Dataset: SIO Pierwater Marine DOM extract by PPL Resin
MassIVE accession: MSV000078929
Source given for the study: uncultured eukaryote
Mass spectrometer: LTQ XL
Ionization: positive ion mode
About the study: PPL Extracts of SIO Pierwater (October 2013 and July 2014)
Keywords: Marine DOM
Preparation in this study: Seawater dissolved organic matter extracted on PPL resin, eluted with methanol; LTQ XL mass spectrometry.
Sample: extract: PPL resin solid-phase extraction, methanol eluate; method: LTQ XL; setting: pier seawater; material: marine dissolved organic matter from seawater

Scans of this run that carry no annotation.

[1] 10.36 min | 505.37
377.2618   8
401.1511   8
403.3369   5
415.3054   5
417.3144   10
429.3007   10
431.2443   22
441.1881   5
443.3133   18
445.2211   28
447.2668   5
459.3062   7
461.3963   40
469.3357   11
473.2281   100
474.2912   7
475.4028   5
487.3130   67

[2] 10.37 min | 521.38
391.2493   4
393.3315   6
417.2500   6
419.1661   5
433.3649   8
445.3898   8
447.3132   15
459.3215   12
461.3111   23
475.4033   5
477.2049   34
485.4517   6
489.2288   100
490.3327   8
493.2462   5
502.4744   4
503.3224   55
504.4120   8

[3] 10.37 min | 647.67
519.3568   10
545.3635   6
559.4047   7
571.3297   8
573.4496   13
585.4420   14
587.4108   19
588.3837   7
602.7895   5
603.4113   32
604.4422   9
611.3382   14
615.3639   100
616.3675   21
617.4598   7
619.4982   6
629.3874   66
630.4276   18

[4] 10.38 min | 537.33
391.2894   7
433.4238   7
435.3161   8
449.2921   10
461.3842   12
463.3776   22
473.3968   6
475.2947   16
477.3290   42
491.2512   6
493.3577   29
501.3099   12
504.5710   26
505.3450   100
506.3342   7
507.3907   7
518.6106   39
519.3830   59

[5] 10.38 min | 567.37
322.3345   11
435.3918   17
451.3937   5
453.4648   8
463.4040   7
479.3126   10
491.2899   8
493.2834   21
505.4055   15
507.3091   33
517.2062   9
521.3411   5
523.3335   22
531.3649   11
535.3021   100
548.7380   58
549.4886   39
550.4764   5

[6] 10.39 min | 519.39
391.2378   7
415.2227   7
417.3148   9
431.2559   8
443.3976   8
445.2200   19
457.3245   20
459.3350   29
469.2592   6
473.2550   9
475.2462   38
483.2772   8
487.2686   100
489.3972   6
491.3406   6
500.6639   9
501.4017   58
502.2990   5

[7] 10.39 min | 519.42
387.3423   5
403.2332   5
415.1936   8
417.2249   7
431.3304   6
443.3135   9
445.3659   20
457.3990   19
459.2584   28
469.3967   6
473.3749   6
475.3752   41
483.4596   7
487.2567   100
488.2758   6
489.4142   7
491.3165   7
501.2632   62

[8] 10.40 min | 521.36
393.2736   10
417.2844   7
419.3096   6
433.4150   7
445.3221   8
447.3863   15
459.4122   13
461.2813   24
471.2634   7
475.2420   5
477.3098   27
485.3825   7
488.3597   8
489.3131   100
490.2966   9
502.5483   12
503.3725   59
504.4372   7

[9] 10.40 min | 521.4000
393.3480   5
417.2769   5
419.3370   6
433.2859   9
445.2065   8
447.3005   15
459.2332   15
461.3055   25
463.4113   5
471.3670   5
475.2183   5
477.3521   34
485.2662   7
489.2722   100
490.3170   7
491.3175   7
503.3032   58
504.4413   7

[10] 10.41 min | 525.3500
379.2529   4
393.3147   6
397.3579   6
407.3017   6
421.3489   7
423.2584   6
435.2439   9
437.2758   10
449.3660   7
451.3489   25
463.2729   8
465.2199   43
479.4268   6
481.1500   30
489.1785   11
493.2121   100
495.3401   9
507.2228   60

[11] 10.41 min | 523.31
391.3605   6
395.3931   6
434.3651   23
435.3542   16
447.2663   10
449.3214   18
459.4114   6
461.3329   18
463.3376   26
473.4037   6
477.2239   6
478.3076   6
479.3185   29
487.3488   11
490.3082   29
491.2861   100
504.4700   42
505.3399   67

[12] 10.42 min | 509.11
377.3574   7
405.0540   10
407.2869   6
419.2294   7
421.2982   10
433.2992   7
434.3615   10
435.2770   25
447.2878   11
448.4180   12
449.2883   29
464.3121   15
465.3659   31
473.3406   7
476.2274   48
477.2579   100
490.3372   39
491.2625   56
